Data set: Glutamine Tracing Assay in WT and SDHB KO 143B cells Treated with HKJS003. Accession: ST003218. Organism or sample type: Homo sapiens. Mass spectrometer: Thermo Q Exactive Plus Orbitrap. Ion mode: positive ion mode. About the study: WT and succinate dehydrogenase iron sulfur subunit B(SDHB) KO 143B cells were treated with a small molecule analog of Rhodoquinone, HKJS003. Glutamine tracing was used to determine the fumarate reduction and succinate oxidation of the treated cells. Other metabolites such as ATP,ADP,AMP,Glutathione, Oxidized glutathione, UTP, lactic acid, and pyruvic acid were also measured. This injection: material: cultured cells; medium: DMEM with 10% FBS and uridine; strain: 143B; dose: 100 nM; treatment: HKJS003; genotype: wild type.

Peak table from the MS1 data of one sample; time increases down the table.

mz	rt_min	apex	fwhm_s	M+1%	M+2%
138.053	6.80	2.3e5	12	-	-
227.048	6.80	2.0e5	16	-	-
203.139	6.80	1.7e5	14	-	-
163.111	6.80	1.5e5	14	-	-
73.070	6.80	1.4e5	13	-	-
126.103	6.80	1.2e5	10	-	-
143.069	6.80	8.8e4	12	-	-
357.147	6.80	7.8e4	90	-	-
192.074	6.80	7.4e4	17	-	-
136.112	6.80	6.3e4	103	-	-
199.133	6.80	5.2e4	51	-	-
196.133	6.80	5.0e4	16	-	-
166.049	6.80	4.9e4	13	-	-
251.201	6.80	4.7e4	61	-	-
102.067	6.80	4.7e4	20	-	-
245.150	6.80	4.6e4	22	-	-
368.107	6.80	4.5e4	11	-	-
255.195	6.80	3.8e4	6	-	-
183.161	6.80	3.8e4	22	-	-
283.175	6.80	3.3e4	52	-	-
204.063	6.83	4.0e5	13	13	-
211.105	6.83	2.5e5	10	-	-
182.072	6.83	1.8e5	14	-	-
437.133	6.83	1.5e5	19	-	-
206.081	6.83	1.1e5	13	-	-
131.118	6.83	9.6e4	124	-	-
73.076	6.83	9.0e4	17	-	-
445.165	6.83	8.1e4	14	-	-
164.107	6.83	7.2e4	23	-	-
101.116	6.83	6.9e4	51	-	-
107.049	6.83	6.3e4	22	-	-
106.066	6.83	6.2e4	17	-	-
267.072	6.83	6.1e4	13	-	-
115.051	6.83	6.1e4	16	-	-
152.082	6.83	5.7e4	42	-	-
155.118	6.83	5.6e4	94	-	-
227.164	6.83	5.1e4	52	-	-
182.064	6.83	4.9e4	11	-	-
430.104	6.83	4.3e4	17	-	-
237.185	6.83	3.4e4	17	-	-
158.093	6.85	4.3e5	14	-	-
225.173	6.85	3.8e5	98	-	-
189.123	6.85	3.5e5	13	-	-
191.130	6.85	1.3e5	16	-	-
220.037	6.85	9.6e4	9	-	-
116.111	6.85	8.8e4	14	-	-
213.112	6.85	7.6e4	11	-	-
97.992	6.85	7.4e4	36	-	-
500.188	6.85	6.7e4	9	-	-
371.240	6.85	5.6e4	10	-	-
297.243	6.85	5.6e4	56	-	-
115.070	6.85	5.2e4	65	-	-
108.081	6.85	4.7e4	85	-	-
360.141	6.85	4.4e4	10	-	-
241.155	6.88	4.4e5	14	14	-
95.061	6.88	3.9e5	75	-	-
129.139	6.88	2.9e5	101	-	-
121.065	6.88	2.5e5	16	-	-
223.108	6.88	2.0e5	14	-	-
163.054	6.88	1.8e5	42	-	-
112.112	6.88	1.7e5	100	-	-
132.081	6.88	1.4e5	16	-	-
118.123	6.88	1.2e5	58	-	-
137.060	6.88	1.1e5	16	-	-
124.089	6.88	9.9e4	14	-	-
103.055	6.88	7.9e4	10	-	-
100.051	6.88	7.0e4	19	-	-
171.090	6.88	6.8e4	14	-	-
222.112	6.88	6.6e4	32	-	-
109.065	6.88	6.6e4	16	-	-
286.238	6.88	6.0e4	117	-	-
150.092	6.88	5.8e4	40	-	-
131.156	6.88	5.7e4	16	-	-
632.157	6.88	5.6e4	13	-	-
273.090	6.88	5.6e4	9	-	-
263.133	6.88	5.0e4	13	-	-
441.057	6.88	4.8e4	12	-	-
322.187	6.88	4.6e4	9	-	-
183.079	6.90	2.2e5	17	-	-
429.101	6.90	1.9e5	16	-	-
164.071	6.90	1.3e5	17	-	-
203.223	6.90	1.1e5	35	-	-
160.076	6.90	1.0e5	17	-	-
260.058	6.90	8.8e4	19	-	-
174.149	6.90	6.3e4	107	-	-
186.149	6.90	6.2e4	69	-	-
522.170	6.90	5.6e4	11	-	-
566.199	6.90	5.5e4	9	-	-
263.082	6.90	3.4e4	16	-	-
158.100	6.90	3.3e4	14	-	-
286.104	6.92	1.6e5	20	-	-
156.138	6.92	1.2e5	133	-	-
426.151	6.92	7.0e4	16	-	-
144.081	6.92	5.9e4	6	-	-
126.128	6.92	5.8e4	124	-	-
140.069	6.92	5.6e4	12	-	-
225.124	6.92	5.2e4	13	-	-
273.108	6.92	4.6e4	6	-	-
445.075	6.92	4.5e4	9	-	-
133.061	6.92	4.5e4	22	-	-
113.060	6.92	4.1e4	33	-	-
307.065	6.92	3.8e4	14	-	-
242.019	6.95	1.8e5	22	-	-
160.097	6.95	8.8e4	23	-	-
260.197	6.95	8.4e4	35	-	-
105.045	6.95	7.7e4	16	-	-
224.059	6.95	4.7e4	16	-	-
220.133	6.95	4.4e4	19	-	-
311.023	6.95	4.3e4	9	-	-
168.139	6.95	4.3e4	38	-	-
100.040	6.95	3.6e4	30	-	-
288.203	6.97	1.7e5	16	-	-
74.095	6.97	8.4e4	7	-	-
407.106	6.97	6.2e4	16	-	-
171.138	6.97	6.1e4	127	-	-
405.200	6.97	6.0e4	25	-	-
137.065	6.97	5.2e4	51	-	-
230.114	6.97	4.0e4	9	-	-
205.086	6.97	3.6e4	45	-	-
97.065	6.97	2.9e4	12	-	-
146.081	7.00	2.3e5	20	-	-
248.027	7.00	2.0e5	10	-	-
284.036	7.00	5.0e4	13	-	-
264.001	7.00	4.8e4	10	-	-
208.133	7.00	4.7e4	75	-	-
141.066	7.00	3.6e4	22	-	-
147.169	7.02	1.4e5	80	-	-
143.082	7.02	9.5e4	25	-	-
89.108	7.02	9.1e4	124	-	-
343.234	7.02	6.4e4	16	-	-
82.066	7.02	6.1e4	30	-	-
130.164	7.02	5.9e4	13	-	-
161.092	7.02	4.9e4	13	-	-
172.035	7.02	4.8e4	9	-	-
336.311	7.02	3.4e4	20	-	-
388.254	7.02	3.3e4	16	-	-
229.155	7.04	2.3e5	15	17	-
110.060	7.04	1.8e5	22	-	-
133.099	7.04	1.3e5	52	-	-
199.015	7.04	1.3e5	87	-	-
416.374	7.04	9.2e4	97	-	-
285.070	7.04	9.2e4	25	-	-
154.098	7.04	3.3e4	32	-	-
166.975	7.04	3.1e4	10	-	-
122.007	7.07	8.2e4	16	-	-
186.944	7.07	6.3e4	12	-	-
165.068	7.07	5.9e4	48	-	-
78.956	7.07	4.4e4	20	-	-
337.144	7.07	2.9e4	13	-	-
151.035	7.09	1.1e5	90	-	-
105.045	7.09	8.8e4	13	-	-
120.973	7.09	5.3e4	10	-	-
180.045	7.09	3.9e4	15	-	-
149.060	7.09	3.6e4	35	-	-
137.108	7.09	3.1e4	13	-	-
144.928	7.12	2.1e5	13	-	-
146.093	7.12	8.3e4	13	-	-
168.946	7.12	5.3e4	7	-	-
212.033	7.12	4.3e4	15	-	-
167.013	7.12	2.7e4	9	-	-
244.079	7.12	2.5e4	9	-	-
157.989	7.14	2.2e5	107	-	-
162.105	7.14	1.2e5	9	-	-
371.113	7.14	5.5e4	16	-	-
291.146	7.14	4.9e4	15	-	-
126.078	7.14	3.7e4	48	-	-
178.159	7.14	3.5e4	10	-	-
188.129	7.14	3.3e4	20	-	-
105.070	7.14	3.3e4	40	-	-
241.216	7.14	2.9e4	10	-	-
114.055	7.14	2.9e4	10	-	-
101.108	7.17	2.8e5	17	-	-
181.009	7.17	9.6e4	10	-	-
141.051	7.17	9.3e4	33	-	-
177.051	7.17	6.2e4	10	-	-
134.064	7.17	5.1e4	49	-	-
177.001	7.17	5.0e4	9	-	-
82.014	7.17	4.8e4	81	-	-
163.123	7.17	4.3e4	13	-	-
198.983	7.17	3.6e4	6	-	-
277.117	7.17	3.5e4	12	-	-
251.185	7.17	3.5e4	16	-	-
174.113	7.17	3.4e4	23	-	-
180.139	7.17	3.1e4	16	-	-
165.051	7.19	1.2e5	10	-	-
148.043	7.19	9.0e4	16	-	-
163.110	7.19	8.6e4	10	-	-
256.119	7.19	6.4e4	10	-	-
158.165	7.19	6.4e4	62	-	-
166.123	7.19	4.8e4	46	-	-
165.102	7.19	3.2e4	26	-	-
219.027	7.21	4.9e4	10	-	-
243.109	7.21	3.9e4	13	-	-
135.081	7.21	3.0e4	16	-	-
178.109	7.24	1.2e5	13	-	-
162.122	7.24	7.7e4	9	-	-
810.132	7.24	5.1e4	12	-	-
264.085	7.24	4.5e4	6	-	-
142.098	7.24	4.1e4	35	-	-
368.086	7.24	3.6e4	6	-	-
